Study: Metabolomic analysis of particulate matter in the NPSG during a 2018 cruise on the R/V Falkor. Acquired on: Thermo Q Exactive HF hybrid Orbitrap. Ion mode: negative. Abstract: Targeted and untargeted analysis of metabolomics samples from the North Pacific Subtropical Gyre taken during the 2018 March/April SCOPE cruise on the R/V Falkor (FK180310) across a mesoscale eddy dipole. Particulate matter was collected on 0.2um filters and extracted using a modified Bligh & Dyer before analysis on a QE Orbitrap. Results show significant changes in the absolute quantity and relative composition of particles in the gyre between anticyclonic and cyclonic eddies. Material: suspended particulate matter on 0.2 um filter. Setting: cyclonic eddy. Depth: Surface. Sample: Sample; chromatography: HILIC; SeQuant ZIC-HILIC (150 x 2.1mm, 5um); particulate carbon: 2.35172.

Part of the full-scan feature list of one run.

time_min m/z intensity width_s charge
15.13 201.077 1.2e5 33 -
15.13 149.994 9.9e4 6 -
15.15 101.023 1.7e5 23 -
15.16 137.035 1.6e5 20 -
15.16 60.974 1.3e5 13 -
15.16 133.040 1.3e5 15 -
15.16 133.059 1.1e5 8 -
15.18 219.087 1.4e5 41 -
15.19 60.967 4.6e5 5 -
15.19 61.027 2.5e5 28 -
15.19 84.008 1.2e5 7 -
15.19 243.124 1.1e5 20 -
15.19 137.940 1.1e5 38 -
15.21 96.976 8.7e4 6 -
15.22 61.009 1.3e5 17 -
15.22 171.138 7.9e4 12 -
15.24 61.009 1.5e5 9 -
15.26 213.149 1.3e5 12 -
15.27 60.869 5.0e5 12 -
15.27 348.869 1.6e5 49 -
15.29 277.130 2.1e5 18 -
15.29 60.974 2.1e5 64 -
15.29 194.927 1.5e5 5 -
15.29 89.023 1.3e5 10 -
15.29 213.073 9.2e4 7 -
15.30 114.935 2.6e5 49 -
15.32 90.009 1.8e5 7 -
15.32 160.051 1.8e5 15 -
15.32 61.036 1.8e5 36 -
15.32 101.034 1.3e5 54 -
15.32 96.056 9.5e4 10 -
15.34 65.013 4.3e5 7 -
15.34 131.035 4.2e5 8 -
15.34 128.034 8.9e4 10 -
15.35 60.957 1.9e5 16 -
15.37 171.102 8.0e4 5 -
15.38 216.089 1.4e5 8 -
15.40 191.056 1.3e5 30 -
15.40 61.037 1.1e5 9 -
15.40 172.976 8.6e4 9 -
15.42 61.001 6.9e5 8 -
15.42 60.869 6.0e5 9 -
15.43 216.896 8.9e4 10 -
15.45 61.027 2.5e5 17 -
15.45 61.009 1.4e5 8 -
15.48 283.264 2.9e5 33 -
15.48 174.067 1.4e5 7 -
15.48 216.089 1.1e5 5 -
15.48 108.056 1.0e5 12 -
15.48 96.976 7.4e4 7 -
15.49 61.115 6.7e5 42 -
15.49 227.319 1.8e5 9 -
15.49 135.944 1.5e5 16 -
15.49 84.008 1.2e5 10 -
15.49 185.154 6.5e4 9 -
15.51 183.067 1.0e5 7 -
15.53 150.030 1.5e5 11 -
15.53 133.040 1.3e5 6 -
15.53 134.071 1.1e5 26 -
15.53 135.030 7.8e4 9 -
15.54 61.010 1.6e5 11 -
15.54 152.046 1.4e5 14 -
15.54 166.061 1.3e5 15 -
15.54 60.974 1.2e5 9 -
15.54 156.056 1.1e5 8 -
15.54 213.149 1.1e5 15 -
15.54 133.059 8.9e4 13 -
15.56 60.979 9.8e4 13 -
15.57 249.970 1.4e5 102 -
15.57 278.872 1.1e5 5 -
15.57 190.073 1.0e5 8 -
15.57 140.046 9.8e4 7 -
15.62 96.008 1.4e5 9 -
15.62 234.923 8.5e4 11 -
15.62 171.138 7.2e4 21 -
15.64 227.316 1.7e5 21 -
15.64 213.073 1.1e5 13 -
15.64 110.023 7.8e4 9 -
15.65 166.054 1.4e5 49 -
15.65 61.004 1.2e5 6 -
15.65 125.899 1.2e5 52 -
15.68 100.039 1.1e5 24 -
15.70 143.070 1.5e5 47 -
15.70 117.018 1.2e5 6 -
15.70 138.030 7.9e4 9 -
15.72 60.870 6.3e5 7 -
15.72 122.966 1.2e5 18 -
15.72 158.007 9.8e4 11 -
15.72 149.994 9.5e4 8 -
15.72 96.976 7.2e4 4 -
15.73 61.027 2.2e5 15 -
15.73 61.036 2.0e5 39 -
15.75 98.966 2.3e5 23 -
15.75 60.975 1.6e5 16 -
15.75 61.010 1.5e5 24 -
15.75 333.156 1.1e5 9 -
15.75 282.897 9.7e4 11 -
15.76 118.040 6.3e5 4 -
15.76 171.067 5.4e5 5 -
15.76 89.013 2.2e5 22 -
15.76 133.040 2.1e5 6 -
15.76 165.019 1.4e5 24 -
15.76 192.910 8.4e4 9 -
15.78 213.149 1.2e5 14 -
15.83 209.009 1.7e5 29 -
15.84 60.869 4.9e5 5 -
15.84 97.958 1.1e5 5 -
15.86 66.009 6.8e5 12 -
15.86 95.024 6.6e5 5 -
15.86 86.024 5.9e5 7 -
15.86 110.035 5.8e5 8 -
15.86 82.040 5.7e5 8 -
15.86 133.051 5.1e5 7 -
15.86 108.019 5.0e5 6 -
15.86 107.043 4.7e5 21 -
15.86 175.062 4.2e5 11 -
15.86 138.066 3.5e5 6 -
15.86 97.040 3.3e5 10 -
15.86 152.046 3.1e5 9 -
15.86 144.056 3.0e5 25 -
15.86 164.046 2.4e5 25 -
15.86 173.082 2.3e5 17 -
15.86 113.034 2.2e5 15 -
15.86 96.056 2.2e5 27 -
15.86 94.913 2.0e5 9 -
15.86 150.030 2.0e5 5 -
15.86 165.077 1.7e5 10 -
15.86 108.056 1.5e5 24 -
15.86 96.008 1.5e5 12 -
15.86 179.057 1.4e5 7 -
15.86 84.019 1.3e5 7 -
15.87 60.974 1.9e5 39 -
15.87 117.018 1.8e5 26 -
15.87 143.915 1.8e5 12 -
15.87 84.008 1.5e5 16 -
15.87 89.023 1.2e5 65 -
15.89 114.935 2.2e5 6 -
15.89 99.925 1.3e5 34 -
15.90 172.062 2.6e5 16 -
15.90 135.970 2.1e5 12 -
15.90 194.905 2.0e5 24 -
15.90 123.019 1.6e5 23 -
15.90 61.004 1.5e5 15 -
15.92 166.061 1.9e5 12 -
15.92 348.869 7.8e4 6 -
15.94 157.051 5.1e5 13 -
15.94 123.055 4.2e5 9 -
15.94 121.040 3.0e5 13 -
15.94 60.947 2.3e5 22 -
15.94 94.004 2.2e5 6 -
15.94 60.979 1.8e5 14 -
15.94 108.039 1.4e5 8 -
15.98 114.935 1.9e5 9 -
15.98 183.067 1.4e5 13 -
16.00 60.967 5.2e5 7 -
16.03 231.087 8.6e4 14 -
16.04 192.910 8.8e4 15 -
16.06 61.009 1.7e5 34 -
16.06 227.318 1.7e5 15 -
16.08 131.035 6.8e5 4 -
16.08 159.067 5.7e5 4 -
16.08 96.969 5.7e5 79 -
16.08 186.078 4.0e5 25 -
16.08 187.062 3.7e5 4 -
16.08 146.035 3.2e5 10 -
16.08 69.008 3.0e5 9 -
16.08 161.046 2.9e5 6 -
16.08 216.089 2.8e5 7 -
16.08 133.040 2.5e5 26 -
16.08 98.966 2.4e5 16 -
16.08 191.057 2.1e5 17 -
16.08 139.050 1.8e5 30 -
16.08 135.055 1.6e5 28 -
16.08 219.088 1.2e5 37 -
16.09 129.091 1.2e5 13 -
16.09 63.999 1.1e5 6 -
16.11 113.060 7.5e4 6 -
16.12 122.966 1.3e5 9 -
16.14 60.869 5.2e5 7 -
16.14 85.028 1.5e5 77 -
16.15 61.017 4.3e5 8 -
16.15 61.027 2.5e5 19 -
16.15 134.981 7.8e4 7 -
16.17 227.314 1.7e5 28 -
16.20 187.062 2.4e5 7 -
16.20 228.089 1.1e5 9 -
16.20 183.067 1.1e5 6 -
16.20 137.940 1.0e5 11 -
16.20 178.062 8.9e4 5 -
16.20 213.089 7.2e4 7 -
16.20 231.087 6.5e4 6 -
16.22 84.008 1.8e5 27 -
16.22 61.010 1.4e5 24 -
16.22 100.039 1.1e5 6 -
16.26 61.017 5.6e5 5 -
16.26 60.957 2.9e5 115 -
16.28 173.104 1.3e5 9 -
16.29 122.967 1.3e5 4 -
16.31 133.051 3.3e5 21 -
16.31 107.043 3.1e5 26 -
16.31 140.046 1.8e5 21 -
16.31 185.082 1.6e5 7 -
16.31 143.070 1.4e5 36 -
16.31 127.050 1.3e5 13 -
16.31 96.976 1.1e5 9 -
16.31 129.091 9.9e4 11 -
16.32 210.078 1.6e5 11 -
16.32 174.067 1.3e5 7 -
16.32 133.059 1.2e5 14 -
16.32 164.082 9.7e4 7 -
16.32 158.046 6.7e4 7 -
16.36 134.035 6.9e5 16 -
16.36 136.051 6.7e5 21 -
16.36 122.035 5.8e5 22 -
16.36 66.009 5.6e5 14 -
16.36 108.019 5.2e5 7 -
16.36 107.024 5.1e5 14 -
16.36 150.066 5.0e5 20 -
16.36 111.055 3.8e5 14 -
16.36 69.008 2.6e5 13 -
16.36 160.051 2.0e5 16 -
16.36 94.004 1.9e5 7 -
16.36 150.030 1.9e5 7 -
16.36 67.029 1.9e5 10 -
16.36 190.073 1.7e5 6 -
16.36 94.029 1.6e5 27 -
16.36 166.061 1.6e5 29 -
16.36 61.004 1.4e5 7 -
16.36 333.156 1.1e5 7 -
16.36 92.032 9.3e4 7 -
16.39 98.966 2.1e5 12 -
16.39 138.030 1.2e5 10 -
16.40 149.046 2.8e5 12 -
16.40 123.019 2.1e5 7 -
16.40 191.056 1.5e5 21 -
16.40 96.008 1.3e5 34 -
16.40 213.073 1.2e5 16 -
16.40 184.062 1.1e5 18 -
16.40 137.940 1.1e5 12 -
16.40 104.024 1.1e5 7 -
16.40 158.008 9.8e4 7 -
16.40 135.067 8.0e4 7 -
16.42 227.318 1.8e5 34 -
16.42 222.915 1.1e5 14 -
16.42 125.899 1.1e5 42 -
16.43 110.043 1.3e5 34 -
16.43 110.024 1.1e5 21 -
16.45 242.904 1.3e5 15 -
16.46 122.967 7.0e5 7 -
16.46 80.011 4.5e5 5 -
16.46 100.039 1.4e5 19 -
16.46 84.019 1.1e5 11 -
16.46 87.019 1.0e5 17 -
16.48 121.028 1.5e5 33 -
16.50 61.011 1.5e5 8 -
16.51 61.036 2.5e5 13 -
16.51 98.966 2.0e5 22 -
16.53 108.056 1.2e5 17 -
16.53 228.089 9.5e4 6 -
16.53 158.046 6.5e4 7 -
16.54 131.035 5.2e5 6 -
16.54 116.933 1.7e5 22 -
16.54 171.138 1.2e5 12 -
16.56 66.009 5.6e5 7 -
16.56 124.051 3.1e5 6 -
16.56 123.019 1.4e5 12 -
16.56 191.093 1.1e5 7 -
16.56 174.067 8.7e4 9 -
16.56 151.062 8.7e4 7 -
16.57 60.957 1.7e5 5 -
16.57 84.008 1.6e5 38 -
16.57 97.065 9.8e4 19 -
16.57 214.080 8.0e4 15 -
16.59 60.869 5.1e5 21 -
16.59 215.074 1.0e5 8 -
16.62 224.906 1.0e5 8 -
16.64 107.037 1.1e5 7 -
16.67 203.093 1.2e5 51 -
16.67 67.029 1.1e5 8 -
16.67 280.906 1.1e5 20 -
16.68 157.015 1.2e5 36 -
16.68 238.949 1.2e5 30 -
16.70 162.959 6.7e5 4 -
16.73 173.104 1.9e5 21 -
16.74 60.974 1.7e5 35 -
16.74 289.130 1.2e5 50 -
16.74 210.078 1.1e5 9 -
16.76 125.899 1.2e5 19 -
16.78 129.055 2.6e5 6 -
16.78 61.009 1.6e5 22 -
16.81 87.008 3.4e5 40 -
16.81 97.065 1.0e5 18 -
16.82 81.045 6.9e5 4 -
16.82 65.997 6.6e5 6 -
16.82 82.040 6.5e5 4 -
16.82 157.051 6.4e5 4 -
16.82 110.035 5.9e5 4 -
16.82 159.067 5.7e5 5 -
16.82 93.008 5.4e5 5 -
16.82 90.009 5.4e5 5 -
16.82 124.051 5.4e5 4 -
16.82 95.024 5.3e5 4 -
16.82 108.019 5.3e5 9 -
16.82 175.062 4.9e5 4 -
16.82 125.035 4.9e5 5 -
16.82 133.051 4.8e5 4 -
16.82 162.066 4.2e5 5 -
16.82 111.019 4.1e5 5 -
16.82 121.040 4.1e5 4 -
16.82 147.067 3.9e5 7 -
16.82 99.019 3.8e5 5 -
16.82 177.077 3.5e5 4 -
16.82 114.019 3.0e5 6 -
16.82 187.062 3.0e5 5 -
16.82 202.073 2.7e5 10 -
16.82 152.046 2.6e5 17 -
16.82 96.008 2.6e5 16 -
16.82 116.024 2.4e5 6 -
16.82 144.056 2.3e5 13 -
16.82 191.057 2.0e5 6 -
16.82 134.071 2.0e5 6 -
16.82 101.034 1.8e5 10 -
16.82 117.018 1.8e5 88 -
16.82 133.059 1.4e5 6 -
16.84 60.869 5.6e5 17 -
16.84 122.966 3.5e5 7 -
16.84 61.027 2.7e5 52 -
16.84 61.005 1.7e5 7 -
16.85 162.959 1.7e5 30 -
16.85 134.981 1.0e5 9 -
16.87 346.872 1.5e5 46 -
16.87 242.904 1.0e5 9 -
16.90 95.024 4.2e5 6 -
16.90 110.043 1.5e5 7 -
16.92 87.019 7.6e4 9 -
16.93 98.966 1.7e5 51 -
16.95 213.073 1.1e5 21 -
16.96 147.029 1.1e5 37 -
16.98 61.001 6.2e5 15 -
16.98 61.036 2.2e5 44 -
16.98 129.091 1.2e5 22 -
16.99 172.062 2.0e5 17 -
16.99 96.056 1.5e5 18 -
16.99 96.911 1.4e5 21 -
16.99 119.060 1.2e5 13 -
16.99 150.030 1.2e5 14 -
17.01 89.013 1.2e5 18 -
17.01 174.066 1.2e5 11 -
17.01 210.078 1.1e5 14 -
17.01 152.917 1.0e5 8 -
17.04 60.869 5.0e5 13 -
17.04 133.040 1.5e5 13 -
17.04 89.023 1.4e5 30 -
17.04 184.062 9.5e4 7 -
17.04 110.024 7.5e4 8 -
17.07 93.033 2.8e5 68 -
17.07 166.061 1.2e5 15 -
17.07 135.030 1.1e5 7 -
17.09 61.009 1.2e5 20 -
17.09 143.070 1.1e5 11 -
17.09 87.019 1.1e5 13 -
17.10 61.037 1.1e5 8 -
17.10 60.976 1.0e5 13 -
17.10 133.984 8.7e4 8 -
17.12 227.314 2.0e5 30 -
17.12 166.054 1.3e5 18 -
17.15 61.027 2.8e5 29 -
17.17 304.921 1.2e5 6 -
17.17 97.065 8.6e4 8 -
17.18 60.979 1.5e5 8 -
17.18 158.934 9.2e4 12 -
17.21 124.051 3.4e5 14 -
17.21 125.035 3.3e5 5 -
17.21 113.035 1.7e5 13 -
17.23 222.915 1.1e5 30 -
17.23 127.050 7.9e4 9 -
17.24 122.966 3.8e5 7 -
17.24 135.055 1.2e5 25 -
17.24 228.932 9.4e4 12 -
17.26 227.318 1.7e5 16 -
17.26 96.911 1.4e5 33 -
17.26 289.130 1.1e5 23 -
17.28 61.003 3.0e5 6 -
17.28 60.974 1.8e5 66 -
17.29 116.024 1.4e5 8 -
17.29 133.059 9.1e4 9 -
17.29 98.035 9.0e4 7 -
17.29 139.050 8.9e4 8 -
17.31 171.138 8.5e4 7 -
17.32 259.119 1.2e5 7 -
17.32 164.082 1.1e5 7 -
17.32 112.039 7.5e4 9 -
17.34 66.009 4.0e5 24 -
17.34 108.019 3.1e5 13 -
17.34 140.045 1.3e5 10 -
17.35 61.010 1.2e5 9 -
17.37 76.990 3.3e5 334 -
17.37 166.054 1.4e5 19 -
17.39 175.062 4.1e5 4 -
17.39 149.046 3.2e5 6 -
